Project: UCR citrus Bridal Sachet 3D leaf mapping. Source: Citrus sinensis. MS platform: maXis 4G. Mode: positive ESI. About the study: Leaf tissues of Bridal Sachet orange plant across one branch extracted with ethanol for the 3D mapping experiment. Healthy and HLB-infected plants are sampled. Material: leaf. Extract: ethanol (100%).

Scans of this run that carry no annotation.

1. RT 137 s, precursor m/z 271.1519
95.0555 6
121.0958 5
127.0716 5
136.0472 11
139.0528 5
145.0182 6
147.0475 7
151.0384 12
151.1140 8
159.0089 8
168.0692 9
174.0642 7
185.0036 5
193.1117 5
197.0575 5
201.0758 10
210.1246 10
232.0543 11
235.0659 6
236.1637 6
247.0861 11
252.0922 39
254.1886 6
268.2501 6
268.2892 5
269.1385 12
271.1524 999

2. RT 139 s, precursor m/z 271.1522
269.1302 5
271.1522 999

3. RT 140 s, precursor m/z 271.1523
95.0833 5
122.0036 7
132.0250 9
141.0031 7
147.0374 5
163.0608 5
167.1059 5
180.0317 5
196.0659 6
204.0852 8
219.0153 7
222.1057 6
224.1283 6
234.1145 6
251.0157 7
253.1638 5
268.2344 6
269.1382 6
271.1516 999

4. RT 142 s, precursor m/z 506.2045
85.0280 15
127.0388 13
145.0265 142
145.0638 45
146.0290 31
147.0406 13
149.0592 22
150.0900 62
175.0708 14
177.0540 594
178.0565 111
179.0608 22
190.0851 22
203.0670 16
206.1183 46
326.1401 999
327.1411 212
328.1482 14
329.1628 14
339.1122 14
344.1494 59
345.0984 36
346.1046 19
435.2820 13
449.2394 17
465.1118 15
471.2773 18
487.2619 15

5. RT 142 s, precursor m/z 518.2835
85.0235 193
87.0394 114
99.0429 344
117.0531 135
133.0827 143
147.0736 114
153.0640 159
159.1100 98
191.0896 98
205.1026 103
235.1629 138
251.1648 125
283.1297 109
317.1403 122
357.2156 127
416.1556 103
426.1461 103
426.2649 127
437.2482 109
455.2475 276
465.2350 103
470.2320 103
483.2376 130
501.2584 215
515.2127 257
516.2089 130
516.2654 164
518.2856 999

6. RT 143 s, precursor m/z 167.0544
114.9967 8
133.0121 23
149.0159 8
149.0431 236
150.0449 15
151.0223 73
152.0197 10
154.0770 8
167.0546 999

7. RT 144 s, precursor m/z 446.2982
85.0249 36
89.0559 153
103.0714 178
127.0359 42
133.0632 27
133.0825 139
137.0965 34
145.0483 27
147.0354 24
147.1005 207
163.1107 34
177.1121 68
179.1046 37
191.1017 26
193.1232 29
197.1174 251
198.1188 88
204.0577 27
209.0976 24
255.1105 24
265.1659 30
285.1715 48
309.1848 29
426.2168 27
429.2714 999
430.2745 175
444.1824 24
446.2980 553

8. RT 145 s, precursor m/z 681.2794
122.0561 48
160.0730 51
203.1204 47
204.0666 143
208.0683 40
214.0841 108
255.1108 41
256.0966 40
259.1084 431
273.1202 56
283.1079 41
287.0988 49
301.1197 650
302.1193 159
313.1206 64
319.1303 507
320.1288 184
335.1268 47
337.1396 999
338.1447 235
345.1447 153
346.1276 45
353.1146 48
526.2142 43
527.2217 44
603.2489 45
663.2629 131
664.2728 45

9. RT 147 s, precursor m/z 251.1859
85.0296 91
95.0441 66
100.0797 69
103.0334 69
105.0145 61
116.0681 80
117.0886 999
118.0906 184
119.0934 85
127.0309 105
128.0343 96
135.0760 63
135.1034 278
145.0486 66
149.0088 96
149.0590 77
175.1296 193
177.0105 63
182.1168 66
186.1020 61
202.0728 77
204.0593 77
205.0425 173
214.9914 80
221.0016 66
232.0504 85
233.1871 154
251.1895 798

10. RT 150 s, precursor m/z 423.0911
83.0423 53
107.0834 51
121.0949 61
127.0361 69
136.1218 104
137.1007 53
139.1101 51
141.0870 130
146.0594 71
151.0378 61
151.1110 53
173.0811 53
188.0643 67
200.0727 97
242.1167 363
247.0959 175
260.1352 136
261.1283 65
283.1079 61
310.0046 69
379.1062 136
380.0946 85
381.2026 57
382.1174 63
389.1797 69
396.0847 69
421.2044 53
423.0919 999

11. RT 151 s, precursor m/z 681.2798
81.0646 116
107.0874 97
121.1002 106
123.1136 108
145.0424 93
146.0638 93
148.0717 118
160.0753 158
190.0489 122
207.0629 112
259.1055 253
260.1097 141
273.1203 97
301.1219 651
301.2178 116
302.1208 209
319.1320 596
319.2221 101
337.1406 999
337.2389 251
338.1394 95
385.1301 127
454.2007 205
494.2110 103
499.3038 97
526.2233 114
678.3319 298
679.3408 116

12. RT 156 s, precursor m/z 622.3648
99.0414 149
103.0347 253
109.0271 174
127.0354 433
145.0473 237
160.0805 168
177.1208 123
213.0397 341
229.1438 139
231.0533 332
237.1183 117
249.0575 190
255.0889 149
273.0575 152
305.2491 126
339.0656 149
341.0804 202
425.0666 126
438.1874 152
457.1347 126
479.1027 161
487.6981 142
605.3374 382
606.3320 158
619.2977 187
620.2698 149
620.3564 117
622.3616 999

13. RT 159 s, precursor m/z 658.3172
85.0252 46
93.0663 79
105.0676 61
119.0831 44
121.0988 89
123.0804 95
125.0589 85
129.0515 43
133.0608 76
151.0750 562
161.1309 180
169.0842 565
170.0873 57
189.1292 87
207.1375 435
225.1479 418
226.1527 55
301.0305 70
332.0531 129
333.0584 43
347.0775 999
348.0301 38
348.0813 254
349.0822 68
509.1328 63
510.1435 57
655.3019 60
655.4223 49

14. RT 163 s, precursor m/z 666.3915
89.0561 175
103.0368 79
133.0781 86
145.0270 76
145.0472 93
147.0585 98
177.0527 245
177.1140 88
189.1635 65
193.1580 72
205.0773 70
218.0825 91
239.2057 70
245.1165 76
265.1736 94
273.1216 113
315.1309 74
321.1481 127
329.0627 77
337.1580 84
359.1101 192
434.1992 67
494.1945 88
649.3731 318
650.3727 141
651.3541 84
663.2916 100
666.3928 999

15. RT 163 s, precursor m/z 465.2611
121.0989 9
149.0924 7
160.0743 100
161.0760 23
183.1750 6
197.1571 5
199.1346 5
205.1354 9
283.1595 6
301.0698 23
303.1150 6
311.1530 13
317.0636 6
420.2032 60
421.2059 20
463.1346 11
463.2446 7
465.2610 999

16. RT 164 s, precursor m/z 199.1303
81.0678 85
82.0285 66
85.0583 61
95.0786 58
107.0791 58
124.0800 66
126.0977 45
141.0925 45
143.0799 40
157.0894 50
173.1252 42
181.1215 124
182.1259 48
183.1212 114
199.1279 999

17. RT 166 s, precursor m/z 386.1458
79.0372 45
92.0422 41
103.0311 38
120.0415 999
121.0519 43
132.0405 35
138.0492 161
142.0502 29
161.1005 32
226.9632 30
227.0866 29
227.1263 32
228.1004 41
242.1168 51
246.1799 30
264.0795 113
264.1049 45
264.1443 43
265.0854 38
282.0989 363
283.0952 68
284.1816 29
289.1175 33
293.1593 27
299.1019 29
301.1071 37
317.8821 45
370.0957 27

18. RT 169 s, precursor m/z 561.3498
87.0400 76
89.0563 570
90.0585 75
103.0720 900
104.0737 85
117.0855 79
121.0599 63
123.1141 64
131.0667 64
133.0834 999
147.0990 619
161.1169 95
175.0988 83
177.0545 113
177.1104 303
178.1120 78
191.1287 334
205.1188 78
221.1416 107
235.1514 137
297.2438 212
309.1938 137
341.2154 78
353.2216 79
371.1347 106
531.1909 101
559.3407 81
561.3510 507

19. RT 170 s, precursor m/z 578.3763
89.0547 106
103.0717 147
121.0624 20
133.0825 38
137.0945 23
147.1004 82
152.0497 22
159.1156 24
161.0512 21
177.0546 67
177.1113 69
191.1327 24
221.1401 25
271.0594 32
272.0740 31
311.1477 25
323.1981 25
399.2329 21
417.2504 19
433.1127 20
473.3022 25
561.3530 405
562.2205 27
562.3628 57
563.3319 20
563.3638 40
576.1693 23
578.3781 999

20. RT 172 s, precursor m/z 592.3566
85.0241 67
93.0662 79
103.0364 100
103.0694 161
123.1134 107
137.0582 112
145.0992 76
147.1011 101
149.0966 79
160.0725 81
175.0393 107
175.0753 72
177.0961 70
191.0905 89
191.0994 116
207.0629 161
221.1494 70
226.1029 67
239.1470 79
247.1342 124
265.1331 72
316.1737 73
325.1500 81
330.1136 69
343.0818 69
371.1445 81
575.3229 119
592.3563 999

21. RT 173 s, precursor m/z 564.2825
121.0588 82
125.0572 90
131.0841 88
137.0526 80
147.1072 78
150.0873 82
152.1068 113
155.1011 92
177.0528 233
187.1147 99
203.1807 88
205.1204 143
215.1028 153
223.1259 86
247.1029 86
249.0580 145
281.1808 111
314.0656 109
388.1095 76
395.1812 86
397.0936 78
413.1806 80
421.0921 76
460.1872 122
553.1637 94
561.3214 317
562.3362 189
564.2803 999

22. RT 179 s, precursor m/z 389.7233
86.0912 105
99.0094 47
119.0156 45
141.1005 69
143.0861 64
155.0990 55
161.0737 45
165.0930 55
177.1574 49
180.0650 45
182.0896 59
195.1179 67
196.1179 47
196.1385 59
205.1277 49
298.1805 54
307.1785 49
312.1626 60
324.1792 45
340.2053 199
354.2066 229
354.7129 87
370.2490 64
375.7228 310
381.2036 142
383.6562 62
387.2082 99
389.7227 999

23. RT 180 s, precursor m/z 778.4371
130.0619 27
159.0923 27
177.0548 29
207.0649 18
213.1428 15
237.1335 41
244.1103 31
247.2373 17
255.1391 16
298.1704 21
306.1958 39
309.1899 15
334.1951 51
335.1887 15
351.2107 16
423.2102 15
480.2375 21
566.3137 18
577.2871 20
648.3464 21
665.3655 20
690.3774 20
707.3966 20
733.4284 24
750.4378 46
761.4101 52
775.3338 19
778.4344 999

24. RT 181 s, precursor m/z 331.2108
329.1957 245
331.2112 999

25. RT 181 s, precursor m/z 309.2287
75.0400 44
85.0553 48
93.0672 95
99.0774 77
115.0512 54
115.0717 197
117.0659 77
117.0891 999
118.0929 109
133.0909 56
137.0584 49
145.0744 85
149.0934 143
175.1285 303
176.1346 148
193.1446 46
219.0141 49
228.1486 49
231.1742 48
249.1924 54
251.1870 121
263.1039 71
266.2246 73
291.1230 75
291.2503 58
293.0320 44
294.1387 46
309.2303 543

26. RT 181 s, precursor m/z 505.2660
85.0236 58
103.0717 51
123.1146 51
127.0365 48
139.1116 47
145.0999 46
147.1128 49
149.1289 49
161.1310 43
165.0910 149
175.1469 55
177.0511 49
189.1608 51
191.1793 144
192.1841 65
209.1875 129
219.1737 43
221.1897 217
225.1832 67
227.2002 131
239.2018 189
240.2055 56
249.0626 51
257.2122 999
258.2161 107
323.2597 126
469.2444 45
487.2550 47

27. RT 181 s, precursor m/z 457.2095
121.1011 78
122.1043 56
127.0368 214
137.0957 97
145.0501 86
147.0276 120
147.0439 137
147.1397 57
149.0949 207
150.1005 54
151.1088 215
159.0803 158
161.0569 54
161.1444 70
165.1300 172
174.1073 89
177.0546 70
189.1262 999
190.1350 56
191.1407 89
193.1549 73
207.1390 57
209.1548 742
210.1538 126
211.0911 53
229.1453 64
411.1528 57
455.1908 134

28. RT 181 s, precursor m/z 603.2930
107.0830 50
132.0734 69
145.0991 79
146.0581 95
146.1029 55
148.0748 66
149.0954 50
160.0782 124
163.1091 56
173.0950 76
187.1053 72
191.1194 53
205.1045 54
207.0630 68
215.1083 60
227.1651 43
229.1256 43
247.1324 160
301.0571 69
319.2427 44
339.2483 51
409.1914 75
473.1299 46
499.2358 46
600.2807 65
601.2516 47
601.3055 61
603.2933 999

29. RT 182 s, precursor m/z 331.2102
329.1946 361
331.2101 999

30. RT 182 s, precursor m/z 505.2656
81.0640 99
85.0262 81
95.0825 128
97.0266 85
105.0175 126
127.0358 130
133.0995 97
145.0464 148
149.1361 91
163.1088 83
163.1448 87
165.0872 221
191.1829 120
201.1589 116
203.1777 116
209.1889 154
221.1919 237
227.2014 176
233.1177 97
239.2023 158
247.0776 81
257.2108 999
258.2137 350
305.2512 101
323.2592 314
354.0818 99
503.2411 211
505.2586 109
